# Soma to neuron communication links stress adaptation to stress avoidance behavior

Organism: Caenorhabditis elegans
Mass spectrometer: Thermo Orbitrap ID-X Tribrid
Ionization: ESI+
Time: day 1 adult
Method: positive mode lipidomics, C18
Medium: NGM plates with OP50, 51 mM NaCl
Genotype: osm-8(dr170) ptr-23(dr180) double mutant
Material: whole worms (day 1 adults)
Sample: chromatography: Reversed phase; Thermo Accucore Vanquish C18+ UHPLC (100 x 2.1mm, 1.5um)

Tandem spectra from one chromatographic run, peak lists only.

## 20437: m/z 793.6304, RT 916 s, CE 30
strong (>30%): 184.0731 185.0767
medium (5-30%): 186.0775 187.0816 368.3537
weak (<5%): 86.0965

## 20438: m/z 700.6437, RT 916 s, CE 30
strong (>30%): 113.0593 117.0667 175.1384 196.8388 207.8139

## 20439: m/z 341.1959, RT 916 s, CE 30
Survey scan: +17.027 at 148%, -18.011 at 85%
strong (>30%): 54.7903 59.3531 90.4798 114.8995 324.3901

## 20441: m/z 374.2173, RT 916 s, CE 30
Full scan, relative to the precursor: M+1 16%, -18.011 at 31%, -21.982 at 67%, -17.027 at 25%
strong (>30%): 58.0039 113.0598 115.0170 328.2958 372.0236

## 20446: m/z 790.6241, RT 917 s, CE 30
strong (>30%): 184.0733
medium (5-30%): 185.0765
weak (<5%): 86.0962

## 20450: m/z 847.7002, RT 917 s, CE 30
strong (>30%): 184.0731
medium (5-30%): 185.0763
weak (<5%): 789.6326

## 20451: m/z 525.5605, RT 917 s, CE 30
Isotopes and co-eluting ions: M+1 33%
strong (>30%): 76.9433 89.0596 133.0857 177.1122 270.3282 327.1985 373.9096

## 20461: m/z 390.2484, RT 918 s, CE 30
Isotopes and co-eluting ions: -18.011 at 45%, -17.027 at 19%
strong (>30%): 149.0228
medium (5-30%): 71.0854 251.1718 285.1505

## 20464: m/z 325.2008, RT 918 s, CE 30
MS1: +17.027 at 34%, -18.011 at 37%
strong (>30%): 89.0863 142.8294 144.1270 167.0164

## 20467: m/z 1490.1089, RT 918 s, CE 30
strong (>30%): 184.0732 591.5350 592.5388 617.5510 618.5533
medium (5-30%): 237.7790 275.1061 619.5555

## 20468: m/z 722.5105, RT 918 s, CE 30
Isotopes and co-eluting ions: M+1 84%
strong (>30%): 98.0194 292.3589 431.2199 476.5531 547.3563 576.6873 581.5460 648.3134 692.4550 710.2558

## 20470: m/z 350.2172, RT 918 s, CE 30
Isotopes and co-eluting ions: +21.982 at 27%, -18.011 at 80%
strong (>30%): 50.2434 58.3974 72.5013 104.7673 112.7607 119.2292 129.3533 232.0921 318.3944

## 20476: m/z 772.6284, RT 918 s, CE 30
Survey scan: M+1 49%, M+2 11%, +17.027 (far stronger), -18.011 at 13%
strong (>30%): 184.0731 250.2526
medium (5-30%): 185.0762 238.2529 251.2564 575.5563
weak (<5%): 86.0964 239.2573 268.2644 563.5598

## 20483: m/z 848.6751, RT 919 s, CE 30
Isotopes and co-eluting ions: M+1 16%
strong (>30%): 184.0728
medium (5-30%): 185.0764 790.6332
weak (<5%): 186.0799

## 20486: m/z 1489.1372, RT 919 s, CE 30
strong (>30%): 591.5371 617.5464
medium (5-30%): 184.0732 377.9174 439.1575 589.5574 590.5586 617.4295 618.5531 1224.2745

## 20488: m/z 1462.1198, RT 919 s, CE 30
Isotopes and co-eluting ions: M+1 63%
strong (>30%): 591.5336
medium (5-30%): 305.9159 589.5515 592.5364 618.5586 1032.8123 1181.4683 1183.2229

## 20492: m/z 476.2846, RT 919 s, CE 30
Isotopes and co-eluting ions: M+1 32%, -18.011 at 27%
strong (>30%): 54.2560 75.3342 105.8934 126.5137 171.4988 176.6823 249.3864 371.2827 441.1100

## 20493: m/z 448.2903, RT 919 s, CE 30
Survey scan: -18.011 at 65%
strong (>30%): 58.9783 82.3311 88.1118 125.9313 282.5270

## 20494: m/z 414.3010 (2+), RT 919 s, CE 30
strong (>30%): 88.5124 169.3420 201.6697 263.7021 431.8816 554.8729 632.8539 655.7159 663.7554 746.7313

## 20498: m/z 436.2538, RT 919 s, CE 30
strong (>30%): 149.0230 167.0341
medium (5-30%): 172.2021 310.2345

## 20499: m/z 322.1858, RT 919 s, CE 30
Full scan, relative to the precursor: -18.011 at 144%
strong (>30%): 70.0406 70.0452 94.0937 118.0440 302.0636

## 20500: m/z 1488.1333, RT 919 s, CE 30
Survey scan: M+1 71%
strong (>30%): 589.5573 617.5524
medium (5-30%): 179.9814 231.1426 477.4152 763.6042 950.2471

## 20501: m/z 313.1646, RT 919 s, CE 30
strong (>30%): 52.1764 57.4262 102.3843 191.5155 197.8705

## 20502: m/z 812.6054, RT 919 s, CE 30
strong (>30%): 628.5605 629.5659 753.5579
medium (5-30%): 86.0963 146.9818 184.0733 752.5566
weak (<5%): 607.5582 630.5665 754.5559

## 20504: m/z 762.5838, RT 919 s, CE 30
strong (>30%): 184.0732

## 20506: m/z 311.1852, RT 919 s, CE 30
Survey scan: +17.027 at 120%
strong (>30%): 84.4446 109.5609 248.3090 289.6583

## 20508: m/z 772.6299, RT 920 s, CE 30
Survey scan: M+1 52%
strong (>30%): 184.0731 250.2526
medium (5-30%): 238.2526 574.5554
weak (<5%): 185.0765 236.2367 268.2629 562.5540 589.5184 592.5651

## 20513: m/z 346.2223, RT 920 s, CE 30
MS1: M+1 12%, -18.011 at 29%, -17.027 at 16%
strong (>30%): 120.9557 175.9179 207.1634 234.9534 341.2359

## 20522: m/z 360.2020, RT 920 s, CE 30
strong (>30%): 54.0862 57.4327 66.9728 82.9717 84.2667 89.6746 96.2647 137.9871 216.3795

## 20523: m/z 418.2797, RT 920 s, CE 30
strong (>30%): 56.0122 60.1727 84.1212 210.4773

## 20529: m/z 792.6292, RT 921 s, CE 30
strong (>30%): 184.0731 185.0766
medium (5-30%): 186.0776
weak (<5%): 86.0962

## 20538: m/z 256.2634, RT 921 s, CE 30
strong (>30%): 256.2657
medium (5-30%): 90.5614 104.0305 110.7171 165.7514 191.5879

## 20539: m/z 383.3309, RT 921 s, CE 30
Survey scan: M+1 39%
strong (>30%): 383.3317
medium (5-30%): 71.3518 101.3059 113.3998 217.3643 258.9993 290.4560

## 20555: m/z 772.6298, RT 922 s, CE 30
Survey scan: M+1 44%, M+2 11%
strong (>30%): 184.0731
medium (5-30%): 185.0766 250.2532 251.2567
weak (<5%): 158.8913 186.0788 404.3939 603.5301 677.5577

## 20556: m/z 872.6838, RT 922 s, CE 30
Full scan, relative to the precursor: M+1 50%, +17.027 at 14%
strong (>30%): 184.0731 689.5487
medium (5-30%): 146.9823 209.1223 213.0164 813.5326

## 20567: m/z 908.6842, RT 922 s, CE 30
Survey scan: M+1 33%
strong (>30%): 184.0735
medium (5-30%): 123.1002 138.5178 251.8615

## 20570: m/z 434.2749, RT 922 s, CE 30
strong (>30%): 55.0549 88.1118 99.0438 165.1668

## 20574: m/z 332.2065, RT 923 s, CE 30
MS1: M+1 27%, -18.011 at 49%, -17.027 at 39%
strong (>30%): 54.1101 65.4812 69.5194 73.6648 88.1120 105.1430 169.1589 184.7211

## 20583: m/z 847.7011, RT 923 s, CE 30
strong (>30%): 184.0731
medium (5-30%): 185.0769 789.6306

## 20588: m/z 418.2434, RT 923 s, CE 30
strong (>30%): 60.9373 72.0983 84.1150 88.1123 97.0644 109.9937 158.0957 168.2015 276.0741

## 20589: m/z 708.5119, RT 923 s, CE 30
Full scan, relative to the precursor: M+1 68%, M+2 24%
strong (>30%): 495.2661 551.3289 607.3920
medium (5-30%): 415.4112 424.8187 439.2053 552.3325 597.3834 608.3912 663.4562

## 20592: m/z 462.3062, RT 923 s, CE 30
strong (>30%): 57.9756 59.0604 65.0704 88.1120 97.0644 102.1275 114.9199

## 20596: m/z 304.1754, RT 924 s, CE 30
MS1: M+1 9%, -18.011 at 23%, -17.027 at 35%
strong (>30%): 107.9678 111.0374 202.0246 245.8816 248.2961 302.1296

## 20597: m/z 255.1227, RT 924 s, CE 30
strong (>30%): 57.9036 64.0762 99.8938 102.0896

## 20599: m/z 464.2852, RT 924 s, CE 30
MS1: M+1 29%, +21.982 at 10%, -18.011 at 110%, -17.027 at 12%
strong (>30%): 74.0964 88.1116 113.0595 146.8960 163.0508 279.1152 406.6756

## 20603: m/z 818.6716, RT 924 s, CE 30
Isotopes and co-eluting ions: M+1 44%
strong (>30%): 184.0730
medium (5-30%): 103.9285 124.1095 166.9725 252.9793 277.7435 302.1171 306.0518 321.8190

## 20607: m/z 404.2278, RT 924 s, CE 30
strong (>30%): 88.1118 102.1278 105.0160 228.2182

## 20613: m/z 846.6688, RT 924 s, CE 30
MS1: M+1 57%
strong (>30%): 184.0731
medium (5-30%): 788.6147

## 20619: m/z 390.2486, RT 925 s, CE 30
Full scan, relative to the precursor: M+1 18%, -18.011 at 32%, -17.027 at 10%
strong (>30%): 149.0231
medium (5-30%): 71.0854 88.1118 167.0342

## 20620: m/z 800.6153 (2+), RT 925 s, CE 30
strong (>30%): 184.0731
weak (<5%): 800.6171

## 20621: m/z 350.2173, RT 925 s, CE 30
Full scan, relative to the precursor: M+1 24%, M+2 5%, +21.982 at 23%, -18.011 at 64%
strong (>30%): 118.6313 181.1024 346.3075

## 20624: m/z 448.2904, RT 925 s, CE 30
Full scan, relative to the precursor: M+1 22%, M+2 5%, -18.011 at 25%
strong (>30%): 88.1119
medium (5-30%): 52.5059 115.6040 215.4309 232.7841 259.3912

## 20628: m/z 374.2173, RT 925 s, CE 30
strong (>30%): 59.0603 88.1119 102.1278 246.2805 266.9793

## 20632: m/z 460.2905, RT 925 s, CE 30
strong (>30%): 88.1120 119.0858 159.0652 373.3789 383.3148

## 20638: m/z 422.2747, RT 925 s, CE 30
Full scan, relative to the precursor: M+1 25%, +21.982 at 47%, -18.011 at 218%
strong (>30%): 51.7317 74.5281 81.6900 116.0377 143.4484 319.1560

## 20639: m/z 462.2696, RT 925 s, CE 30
strong (>30%): 53.9222 88.1118 102.1277 331.7664

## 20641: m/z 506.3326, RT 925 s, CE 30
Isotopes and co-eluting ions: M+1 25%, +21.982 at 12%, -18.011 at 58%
strong (>30%): 59.0604 88.1119
medium (5-30%): 68.9015 349.9666 369.9595 459.1952

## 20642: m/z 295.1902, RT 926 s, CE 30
strong (>30%): 61.1349 69.5823 86.5412 92.3725 95.5679 108.7818 133.6638 149.2399 222.5788 274.8741

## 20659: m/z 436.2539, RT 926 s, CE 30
strong (>30%): 149.0231
medium (5-30%): 54.7985 71.0854 167.0336

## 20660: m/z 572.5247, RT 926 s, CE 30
strong (>30%): 71.5201 79.5253 112.1859 137.7967 141.1746 141.1923 376.1164

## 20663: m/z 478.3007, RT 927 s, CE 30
strong (>30%): 88.1118
medium (5-30%): 59.0602 129.8315 313.2084

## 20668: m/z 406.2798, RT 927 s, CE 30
strong (>30%): 88.1120 91.0205 260.9891 293.9989 399.7358

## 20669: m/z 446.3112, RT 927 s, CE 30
strong (>30%): 59.0604 88.1120
medium (5-30%): 57.9007 102.1277

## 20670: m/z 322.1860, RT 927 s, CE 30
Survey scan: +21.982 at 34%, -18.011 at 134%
strong (>30%): 50.3565 72.5149 73.6813 85.3455 101.7876 110.8445 148.2770

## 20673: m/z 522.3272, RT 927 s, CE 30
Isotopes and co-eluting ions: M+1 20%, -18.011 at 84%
strong (>30%): 59.3406 68.1318 88.1117 164.7018 281.1424

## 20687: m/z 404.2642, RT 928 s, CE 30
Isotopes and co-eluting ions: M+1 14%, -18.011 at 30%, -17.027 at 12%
strong (>30%): 59.0603 67.0981 88.1118 110.0250 214.1153
medium (5-30%): 196.0594

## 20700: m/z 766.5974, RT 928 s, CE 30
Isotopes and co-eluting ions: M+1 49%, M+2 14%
strong (>30%): 148.9677 184.0726 300.2967 319.1327 319.1915

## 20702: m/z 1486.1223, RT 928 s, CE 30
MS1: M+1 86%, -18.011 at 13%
strong (>30%): 337.2740 617.5499
medium (5-30%): 184.0737 307.3040 392.2917 398.6581 534.4746 618.5573

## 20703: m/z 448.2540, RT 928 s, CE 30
strong (>30%): 88.1119
medium (5-30%): 57.6507 59.0605 68.6862 70.4113 113.0477 142.6761 160.3378 165.4060

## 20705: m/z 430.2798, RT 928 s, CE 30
strong (>30%): 59.0603 88.1121 247.2050 329.2191

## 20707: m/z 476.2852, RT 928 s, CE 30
strong (>30%): 59.0604 77.9595 80.9934 88.1123 94.0904 99.0437 115.0749 130.9755

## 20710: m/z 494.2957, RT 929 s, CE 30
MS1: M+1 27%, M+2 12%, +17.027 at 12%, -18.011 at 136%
strong (>30%): 55.8207 58.6060 59.0603 102.1276 109.1002

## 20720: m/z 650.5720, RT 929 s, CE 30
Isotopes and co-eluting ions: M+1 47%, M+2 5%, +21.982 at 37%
strong (>30%): 139.1112 183.0539 297.2245 303.8662

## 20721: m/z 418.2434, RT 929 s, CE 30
strong (>30%): 59.0605 74.0964 78.9556 88.1119 95.0858 181.8479

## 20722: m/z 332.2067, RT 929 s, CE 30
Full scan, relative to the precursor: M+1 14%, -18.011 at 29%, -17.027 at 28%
strong (>30%): 55.1861 57.2826 76.1595 88.1119 154.5009 157.6278 169.0859

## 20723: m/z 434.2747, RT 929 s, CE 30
strong (>30%): 59.0604 88.1120 410.9865
medium (5-30%): 74.0963

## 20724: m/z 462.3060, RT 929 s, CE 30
strong (>30%): 60.0263 88.1120 97.0649 100.9051 102.1276 123.0812 146.9465 349.0995

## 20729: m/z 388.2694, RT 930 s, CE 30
strong (>30%): 88.1120
medium (5-30%): 50.9918 53.9741 95.9811 212.8960 332.8237

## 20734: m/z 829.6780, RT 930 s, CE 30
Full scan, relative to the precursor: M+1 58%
strong (>30%): 102.1275 184.0739
medium (5-30%): 198.8342 425.5229

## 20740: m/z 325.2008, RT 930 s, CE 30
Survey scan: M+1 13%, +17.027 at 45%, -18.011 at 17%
strong (>30%): 66.2919 77.9904 94.3968 113.3601 153.7665 208.4366 267.2731 311.5571

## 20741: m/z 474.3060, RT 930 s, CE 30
strong (>30%): 59.0604 88.1118 101.2372 102.1266 124.5889

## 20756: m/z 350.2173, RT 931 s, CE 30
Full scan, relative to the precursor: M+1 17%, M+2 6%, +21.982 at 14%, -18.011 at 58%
strong (>30%): 116.0149 144.9613 209.0770 302.1253

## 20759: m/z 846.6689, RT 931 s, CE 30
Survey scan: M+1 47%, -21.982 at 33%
strong (>30%): 184.0734
medium (5-30%): 284.1315 353.2646 561.0751 670.2908

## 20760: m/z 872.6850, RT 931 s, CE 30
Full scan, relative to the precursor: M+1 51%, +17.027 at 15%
strong (>30%): 184.0730
medium (5-30%): 192.1290 395.2495 414.3639 606.6170

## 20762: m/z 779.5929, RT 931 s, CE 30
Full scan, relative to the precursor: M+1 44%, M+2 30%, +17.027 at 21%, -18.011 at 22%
strong (>30%): 85.3912 118.1228 122.2369 152.8519 242.0969 288.6751

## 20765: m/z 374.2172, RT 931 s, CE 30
strong (>30%): 59.0604 67.9816 88.1120 165.8241 346.7475

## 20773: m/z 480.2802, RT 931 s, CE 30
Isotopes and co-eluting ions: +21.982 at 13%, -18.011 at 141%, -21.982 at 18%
strong (>30%): 53.2205 59.0604 66.6451 71.2639 73.5109 88.1121 420.1969 437.6056
medium (5-30%): 73.2806

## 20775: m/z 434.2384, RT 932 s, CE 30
strong (>30%): 59.0604 68.9823 88.1122 156.2029 332.0256

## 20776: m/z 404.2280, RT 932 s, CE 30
strong (>30%): 83.1157 88.1119
medium (5-30%): 102.1280 109.9068

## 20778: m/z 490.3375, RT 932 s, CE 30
strong (>30%): 58.0397 59.0602 88.1123 102.9756 123.0798 290.2498 321.7966 342.1887

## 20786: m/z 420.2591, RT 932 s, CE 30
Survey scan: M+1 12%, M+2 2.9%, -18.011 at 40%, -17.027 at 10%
strong (>30%): 88.1122 97.0633 102.0928 113.0591 313.1500 315.0505

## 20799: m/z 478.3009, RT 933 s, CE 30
strong (>30%): 88.1118
medium (5-30%): 59.0604 142.8134 155.0235

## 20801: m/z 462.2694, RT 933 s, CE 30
strong (>30%): 88.1121 97.0651 99.0437 102.1275 121.9810 291.9752 298.9911

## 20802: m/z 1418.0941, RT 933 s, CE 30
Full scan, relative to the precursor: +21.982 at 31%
strong (>30%): 227.2638 299.2579 337.2740 386.0721 421.0266 1127.4604

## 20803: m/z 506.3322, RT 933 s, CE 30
strong (>30%): 59.0602 88.1121 97.1207
medium (5-30%): 74.0535 95.0863 178.9558 267.0220

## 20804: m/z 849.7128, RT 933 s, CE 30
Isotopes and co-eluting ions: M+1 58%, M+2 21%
strong (>30%): 184.0746 268.2639 624.5940
medium (5-30%): 177.8181 300.1067 338.8239 633.5764

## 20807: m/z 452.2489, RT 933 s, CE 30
strong (>30%): 59.0604 89.0595 127.9987 133.0865 168.1067 239.1497

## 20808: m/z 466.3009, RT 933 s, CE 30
strong (>30%): 64.9231 88.1117 204.1296 250.8369

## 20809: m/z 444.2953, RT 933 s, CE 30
strong (>30%): 59.0602 68.7272 73.6914 81.4062 88.1120 90.2751 99.6715 296.2982

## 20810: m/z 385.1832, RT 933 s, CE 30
strong (>30%): 72.0266 88.1123 97.0648 109.0642 198.1482 303.9656 368.0074

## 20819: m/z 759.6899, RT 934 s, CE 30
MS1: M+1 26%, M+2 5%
strong (>30%): 184.0732 618.5552
weak (<5%): 95.0853 184.0521 619.5544

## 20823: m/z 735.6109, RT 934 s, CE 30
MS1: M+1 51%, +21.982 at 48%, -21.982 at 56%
strong (>30%): 735.6108
weak (<5%): 96.0118 184.0742 629.4457 675.5877

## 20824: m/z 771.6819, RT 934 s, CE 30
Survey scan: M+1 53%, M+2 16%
strong (>30%): 184.0732
medium (5-30%): 136.1060 143.0243 236.2368 271.0376

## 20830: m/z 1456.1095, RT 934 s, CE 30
strong (>30%): 263.2939 337.2757 368.0869 567.7864 702.7053 746.0441 1011.0054
medium (5-30%): 155.0253

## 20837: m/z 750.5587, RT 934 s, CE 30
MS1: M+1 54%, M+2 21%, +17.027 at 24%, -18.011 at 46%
strong (>30%): 88.1119
medium (5-30%): 120.9664 164.0079 609.5253 707.4975
weak (<5%): 93.0700 202.1899 344.6556 439.2189 708.5006

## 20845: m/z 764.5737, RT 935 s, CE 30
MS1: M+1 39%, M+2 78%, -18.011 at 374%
strong (>30%): 102.1274
medium (5-30%): 103.0843 124.0576 136.9311 184.0735 266.1085

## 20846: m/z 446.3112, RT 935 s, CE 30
strong (>30%): 88.1121
medium (5-30%): 59.0604 74.0962 81.1803 89.2259 138.6221 143.3724

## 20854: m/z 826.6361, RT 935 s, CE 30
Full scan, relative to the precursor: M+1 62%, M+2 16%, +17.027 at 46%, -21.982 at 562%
strong (>30%): 184.0731 826.6375
medium (5-30%): 91.8491

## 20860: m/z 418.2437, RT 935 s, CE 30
strong (>30%): 59.0603 88.1121 147.1398
medium (5-30%): 415.9993

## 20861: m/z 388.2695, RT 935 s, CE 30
strong (>30%): 88.1119
medium (5-30%): 59.0602 59.1773 73.7854 119.8221 154.5256 261.5300 346.4038

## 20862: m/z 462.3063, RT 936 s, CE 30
strong (>30%): 59.0603 88.1120 99.0439 100.0773 102.1279 185.9818 259.9036 335.1910 407.9854

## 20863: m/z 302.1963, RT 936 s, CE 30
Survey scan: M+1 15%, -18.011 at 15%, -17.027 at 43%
strong (>30%): 67.1549 81.6457 99.0438 236.3992

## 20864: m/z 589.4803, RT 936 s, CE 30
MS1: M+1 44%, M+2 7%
strong (>30%): 589.4806
medium (5-30%): 69.0698

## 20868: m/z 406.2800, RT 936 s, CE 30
strong (>30%): 88.1117 89.9630 97.1505 345.1193

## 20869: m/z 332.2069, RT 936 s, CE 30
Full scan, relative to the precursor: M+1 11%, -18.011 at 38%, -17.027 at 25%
strong (>30%): 59.1159 80.2877 88.1121 101.0605 151.6705 169.0865 227.6238

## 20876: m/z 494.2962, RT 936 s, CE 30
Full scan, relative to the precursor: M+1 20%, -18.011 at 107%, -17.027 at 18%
strong (>30%): 54.0709 59.0604 102.1274 223.0045 267.8422

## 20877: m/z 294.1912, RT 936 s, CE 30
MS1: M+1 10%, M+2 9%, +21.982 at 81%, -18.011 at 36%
strong (>30%): 71.1595 78.9557 82.7229 108.5701 149.8765 176.2306 180.8151

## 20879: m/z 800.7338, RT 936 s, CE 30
strong (>30%): 184.0732
medium (5-30%): 88.1120 368.3527 631.5692
weak (<5%): 589.5593
